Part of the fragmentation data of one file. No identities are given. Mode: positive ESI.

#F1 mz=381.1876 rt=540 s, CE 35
187.072 2
187.083 6
205.076 3
205.088 6
235.088 4
236.091 4
252.148 2
254.147 3
254.164 6
267.178 3
269.175 4
269.193 4
315.160 2
315.183 5
318.165 100
318.186 12
319.144 4
319.168 11
363.160 2
363.189 4

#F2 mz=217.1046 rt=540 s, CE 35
84.081 16
98.060 21
135.117 13
136.076 11
138.055 12
155.070 10
171.117 9
174.055 11
174.103 16
176.070 9
190.051 11
190.086 13
193.990 12
194.974 100
198.113 60
199.018 13
199.087 13
199.145 10
200.071 21
200.128 45
201.094 12
212.984 21

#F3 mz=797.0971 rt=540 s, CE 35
249.986 5
267.979 2
267.997 8
306.988 2
307.010 8
351.974 4
352.001 11
369.983 10
370.013 17
425.990 23
426.027 38
427.033 3
444.054 9
446.013 32
446.052 50
620.985 3
621.029 17
621.094 100
622.032 8
622.097 11

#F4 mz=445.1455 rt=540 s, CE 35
149.060 4
191.070 7
209.081 100
210.084 9
253.164 5
269.101 5
269.136 63
270.112 6
270.139 4
274.040 5
335.147 5
341.970 6
359.980 8
367.102 23
385.025 3
385.113 17
401.007 69
402.010 7
426.986 6
427.155 11
427.970 5
429.088 5

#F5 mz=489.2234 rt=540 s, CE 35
274.040 3
313.085 4
313.191 100
314.194 15
473.077 7

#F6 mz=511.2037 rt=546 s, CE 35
267.134 49
328.114 9
335.068 15
346.124 61
355.972 9
379.136 17
412.980 13
413.041 9
413.067 7
432.003 13
432.144 14
450.985 14
452.037 8
470.007 7
470.046 46
470.923 11
488.018 21
488.057 12
488.935 7
493.060 8
493.193 100
494.197 16

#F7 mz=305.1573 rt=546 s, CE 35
85.028 10
97.101 28
101.023 10
125.096 31
143.070 5
143.107 91
144.110 8
161.107 8
203.055 68
204.058 12
227.128 100
228.131 20
230.129 42
242.079 44
245.102 12
259.075 25
261.081 12
261.131 8
277.086 16
286.126 11
288.125 7
305.157 23

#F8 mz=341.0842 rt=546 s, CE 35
137.062 8
166.059 32
181.014 13
199.014 41
199.026 100
211.136 7
211.149 18
252.045 40
252.062 86
255.108 8
281.089 14
283.071 8
297.111 40
297.132 79
299.078 13
299.100 27
299.994 28
317.946 14
317.968 19
317.982 29
318.005 50
323.185 8

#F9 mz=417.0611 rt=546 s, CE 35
225.076 3
240.123 3
241.106 16
241.142 5
242.082 3
275.048 16
293.058 11
316.121 4
319.037 16
336.040 6
337.047 15
373.025 6
373.059 3
376.034 33
377.038 3
394.045 100
395.048 13
399.124 3
399.167 3
412.055 31
413.059 3
417.059 3

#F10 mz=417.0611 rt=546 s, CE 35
212.103 8
225.076 13
240.024 7
241.105 30
241.141 7
254.059 6
265.118 13
275.048 23
293.058 18
319.037 28
336.040 15
337.044 36
373.024 6
376.034 30
394.045 100
395.048 10
398.207 38
399.096 7
399.127 10
399.164 9
399.210 13
412.055 34

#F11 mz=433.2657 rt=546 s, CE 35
142.125 18
173.132 45
183.074 13
183.084 34
187.137 19
187.148 51
197.133 28
215.144 100
219.126 38
220.142 20
285.151 16
285.172 33
302.158 22
302.180 41
320.168 50
359.096 13
359.125 23
387.274 17
398.228 18
398.262 31
416.237 14
416.273 22

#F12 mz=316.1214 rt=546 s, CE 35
109.065 3
119.086 13
137.060 12
137.096 35
139.075 4
155.070 5
155.107 7
157.086 3
211.097 17
236.165 74
237.168 12
239.091 5
239.128 94
240.131 10
254.157 13
257.102 11
259.118 3
298.111 100
298.157 4
299.059 3
299.100 6
299.115 14

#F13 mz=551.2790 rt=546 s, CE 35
236.165 100
237.168 8
287.100 6
316.121 3
400.150 2
413.182 3
436.171 6
471.107 4
515.213 3
533.224 3

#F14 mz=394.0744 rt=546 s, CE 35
143.013 6
199.014 4
199.026 9
217.090 2
218.997 4
219.037 39
219.051 100
315.025 12
315.048 23

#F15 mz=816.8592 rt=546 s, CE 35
274.092 75
275.095 7
292.103 25
366.139 2
444.737 49
445.238 20
445.740 3
495.182 6
525.763 31
526.265 16
526.766 2
570.324 3
590.285 25
590.786 14
657.235 7
662.305 4
671.311 62
671.812 46
672.314 12
685.387 100
686.390 30
687.393 4

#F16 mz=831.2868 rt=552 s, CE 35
567.120 100
568.087 7

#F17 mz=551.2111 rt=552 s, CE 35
287.043 100
288.010 10
533.069 2

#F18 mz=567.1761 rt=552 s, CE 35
260.086 4
327.112 4
344.113 62
345.119 7
345.142 3
377.100 3
378.134 4
395.142 24
396.146 3
431.140 8
449.152 3
462.146 19
462.189 26
463.150 3
463.191 5
479.216 100
479.250 5
480.173 7
480.219 3
523.209 89
523.248 5
550.176 13

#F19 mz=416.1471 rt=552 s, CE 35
265.075 100
266.034 3
266.066 3

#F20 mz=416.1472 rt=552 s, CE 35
247.062 3
265.073 100
266.049 4
266.073 3

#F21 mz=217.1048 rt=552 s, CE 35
86.097 13
125.060 12
129.110 14
143.070 14
144.081 34
145.134 17
146.137 25
157.076 18
171.117 11
172.097 39
175.033 100
176.972 32
176.986 11
189.048 16
194.974 12
194.997 28
199.062 15
199.112 17
200.054 11
200.092 13
212.985 31
213.007 26

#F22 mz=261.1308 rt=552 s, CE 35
91.054 15
97.991 13
102.055 16
124.007 10
142.017 24
186.058 16
192.033 15
193.036 30
214.072 45
215.075 14
216.067 21
216.113 35
217.116 12
218.027 100
219.033 11
220.063 16
233.036 18
242.139 18
243.114 11
244.061 23
244.154 12
244.190 11

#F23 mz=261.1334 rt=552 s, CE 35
172.047 70
182.076 100
198.143 8
198.155 8
215.077 9
215.091 10
216.096 8
216.107 16
216.120 15
218.017 11
218.031 8
219.891 22
219.905 22
237.901 24
237.916 22
243.095 8
243.107 9
243.123 8
244.055 40
244.072 39
244.089 16
244.105 10

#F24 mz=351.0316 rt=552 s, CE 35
174.056 6
176.074 3
199.026 5
271.082 100
272.066 4
272.085 9
309.008 3
309.031 6
327.017 5
327.042 9
328.045 3

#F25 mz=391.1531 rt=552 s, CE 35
142.086 6
163.006 31
175.054 6
177.069 5
184.097 23
191.037 75
215.032 7
215.068 11
215.126 100
216.129 7
261.090 8
261.127 5
262.075 4
271.075 9
274.988 8
289.085 27
292.997 6
302.114 7
311.020 16
331.868 6
361.143 6
373.145 24

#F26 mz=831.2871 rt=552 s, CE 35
567.098 100
568.065 4
568.081 4

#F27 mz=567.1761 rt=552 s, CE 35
259.082 67
260.086 5
277.094 4
344.113 29
345.118 5
345.142 5
377.100 10
377.130 6
378.134 4
395.142 9
462.147 6
462.189 26
463.150 3
479.216 100
479.250 6
480.174 9
480.219 3
505.197 6
523.209 90
523.248 5
549.190 4
550.176 12

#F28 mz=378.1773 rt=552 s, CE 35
114.068 100
259.065 15
259.082 30
260.068 7
260.086 15
265.107 26
265.125 52
266.129 4
274.029 11
274.047 22
275.031 8
275.052 16
277.074 9
277.094 18
278.097 9
293.067 6
318.064 6
334.095 6
335.042 26
335.066 66
335.091 64
336.073 7

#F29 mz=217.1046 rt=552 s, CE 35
91.054 10
123.080 10
130.050 31
141.091 31
143.126 8
158.061 13
167.000 8
174.055 14
174.102 9
176.070 7
189.023 10
189.995 10
190.050 9
190.086 8
194.974 7
194.997 11
198.113 18
200.070 10
200.128 9
201.023 10
201.094 100
208.005 11

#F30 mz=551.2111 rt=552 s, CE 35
287.058 100
288.010 2
288.044 2

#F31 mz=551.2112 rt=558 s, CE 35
270.074 3
287.100 100
288.104 9
300.155 5
375.939 4
400.150 2
413.182 2
432.107 2
436.171 6
449.995 3
450.216 5
470.225 2
471.108 13
472.107 2
498.743 2
507.210 2
515.214 2
532.230 4
533.227 5
535.250 2
542.258 7
542.760 4

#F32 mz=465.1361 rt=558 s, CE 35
150.004 8
274.040 3
289.104 44
290.105 4
290.138 5
294.064 35
295.068 3
326.036 100
327.039 9
344.134 26
442.047 2
447.940 2
448.161 2

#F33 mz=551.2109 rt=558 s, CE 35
269.997 3
287.078 100
288.039 9

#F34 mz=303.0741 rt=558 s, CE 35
243.159 2
244.044 6
259.075 19
267.134 2
272.065 8
277.086 8
280.062 4
281.070 100
282.072 3
285.123 36
285.144 3
286.047 37
286.068 9
286.127 12
287.051 2
287.103 4
290.076 19
294.060 65

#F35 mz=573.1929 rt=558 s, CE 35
309.069 4
309.091 8
310.095 4
437.071 2
437.110 4
441.085 3
441.124 5
442.086 3
442.126 6
484.212 3
528.154 3
528.205 4
553.211 100
553.254 6
554.160 12
554.214 19

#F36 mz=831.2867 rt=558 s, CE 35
344.113 3
344.138 3
479.171 3
479.215 6
523.158 7
523.209 11
568.204 100

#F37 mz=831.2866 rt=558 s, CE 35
567.109 100
568.026 18

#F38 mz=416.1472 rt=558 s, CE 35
130.052 15
136.078 2
247.098 4
247.114 7
248.082 6
248.098 13
265.107 100
266.111 12
266.129 27
267.132 2

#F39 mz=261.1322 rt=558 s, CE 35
172.047 78
182.086 100
215.078 11
215.091 11
216.096 8
216.107 15
216.120 13
218.018 7
218.032 8
219.891 26
219.905 27
237.877 7
237.901 25
237.916 24
243.095 10
243.107 10
243.121 8
244.055 42
244.072 42
244.089 17
244.105 11
245.074 11

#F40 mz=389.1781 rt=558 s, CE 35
137.060 14
148.050 19
176.082 100
177.085 17
179.070 9
196.037 7
213.076 11
213.111 45
214.048 7
214.087 11
214.123 16
298.072 12
309.967 7
310.025 6
329.207 12
337.091 7
355.101 30
362.092 6
371.141 12
371.170 8
371.224 7
372.069 15

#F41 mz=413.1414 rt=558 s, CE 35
281.089 100
281.953 3
282.049 3

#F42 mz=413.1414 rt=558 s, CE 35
281.043 100
281.947 3
281.984 3

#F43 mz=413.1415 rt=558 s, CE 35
281.064 100
282.007 12

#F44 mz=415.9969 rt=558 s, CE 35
235.107 6
239.090 20
239.125 12
239.139 7
240.024 11
240.066 6
240.123 10
241.105 8
257.053 13
274.040 13
275.048 15
282.181 14
283.103 6
293.058 12
319.037 15
336.040 100
337.045 14
372.016 8
376.035 12
394.044 35
397.070 5
412.055 11

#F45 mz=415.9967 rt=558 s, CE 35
235.108 6
239.090 9
239.125 5
241.105 3
274.039 12
275.047 14
282.181 15
283.105 4
293.058 10
299.058 6
300.191 4
311.058 5
319.038 13
336.040 100
337.045 15
357.942 3
372.016 6
375.953 3
394.044 5
397.112 5
397.148 5
398.207 3

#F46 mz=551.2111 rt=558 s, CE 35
270.081 3
287.088 100
288.091 4
446.209 2
507.182 2
507.230 3
533.159 2
533.211 3

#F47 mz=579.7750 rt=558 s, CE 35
203.102 15
300.155 64
325.151 25
374.836 27
401.032 94
422.203 58
443.857 12
470.224 19
476.883 29
477.891 19
478.727 36
479.228 18
482.123 36
499.121 14
500.118 12
527.253 30
527.755 15
535.251 23
561.899 13
567.277 42
570.769 100
571.271 53

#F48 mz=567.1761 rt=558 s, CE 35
259.082 24
277.094 6
327.112 5
344.139 73
345.118 5
345.142 6
377.130 7
395.142 9
435.137 8
461.204 8
462.146 10
462.189 26
479.216 100
479.250 6
480.174 7
480.219 9
505.196 6
523.209 96
523.248 5
524.212 12
549.190 6
550.176 13

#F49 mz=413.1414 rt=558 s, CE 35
281.070 100
281.952 3

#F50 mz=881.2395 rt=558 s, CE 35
259.082 7
309.091 4
321.085 6
363.070 4
363.099 8
441.074 10
441.113 17
479.072 9
479.116 100
479.215 5
480.075 6
480.119 9
523.208 7
568.147 29
568.204 42
595.140 48
595.202 70
596.144 6
596.205 9
617.092 19
617.157 33
618.159 4

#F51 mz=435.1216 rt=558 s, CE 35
142.050 2
275.036 4
275.055 8
290.073 2
293.046 3
293.067 5
303.052 53
303.074 100
304.076 4
312.056 6
312.080 12
316.051 2
316.075 5
351.091 3
353.109 3
367.077 2
367.107 4
376.113 2
419.121 3

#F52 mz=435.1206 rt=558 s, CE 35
247.114 3
259.122 3
275.056 10
281.078 3
303.052 100
304.053 2
304.076 8
312.057 5
312.080 10
319.084 2
351.063 2
351.091 4
353.081 3
353.109 5
367.078 5
367.107 8
369.102 3
376.082 2
376.113 4
419.084 3
419.121 4
426.131 2

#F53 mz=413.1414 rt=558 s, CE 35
281.050 100
281.994 3

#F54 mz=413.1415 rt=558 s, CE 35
281.037 100
282.025 3

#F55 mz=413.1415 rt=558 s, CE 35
281.023 100
282.035 5

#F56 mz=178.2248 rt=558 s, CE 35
72.961 28
121.028 26
132.081 27
133.065 24
133.101 30
136.076 46
137.060 87
137.964 25
148.112 54
150.055 37
150.091 100
150.102 24
151.075 41
151.087 52
155.975 26
159.957 95
160.076 49
160.964 28
161.060 39
161.071 55
161.096 52
161.133 20

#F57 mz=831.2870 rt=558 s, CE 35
567.099 100
568.082 7
568.105 7

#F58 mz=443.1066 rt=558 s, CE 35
247.114 2
302.055 2
310.064 2
311.061 100
312.039 3
312.063 5
320.067 5
321.044 2
321.067 3
375.063 5
375.094 8
384.068 4
385.068 3
385.100 4
392.076 3
392.109 5
421.126 4
434.079 6
435.074 2
435.114 3

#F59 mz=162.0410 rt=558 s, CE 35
60.081 11
74.006 4
91.054 5
102.091 4
103.039 13
105.034 23
105.070 4
116.016 5
116.071 4
116.975 4
118.065 6
119.035 100
119.086 10
120.995 11
133.065 5
133.101 6
134.060 13
134.081 4
135.092 5
137.046 24
144.065 10
144.992 6

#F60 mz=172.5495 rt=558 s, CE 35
91.054 3
114.066 2
126.091 10
130.966 21
144.102 3
145.101 2
148.977 7
152.036 6
154.086 6
154.123 13
155.081 4
161.042 33
170.047 100

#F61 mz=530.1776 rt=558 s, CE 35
351.033 3
353.957 9
354.145 100
355.148 12
369.043 2
371.967 3
405.921 2

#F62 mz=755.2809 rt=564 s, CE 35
230.116 2
261.098 3
275.113 2
291.145 100
292.148 7

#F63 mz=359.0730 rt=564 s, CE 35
154.002 19
178.003 7
190.077 5
190.088 14
206.073 8
206.086 20
239.047 5
239.062 15
240.075 37
241.021 7
241.037 35
275.036 12
275.056 24
293.046 8
293.067 15
313.054 24
313.077 100
314.079 9
316.084 7
337.033 6
337.059 10
341.073 9
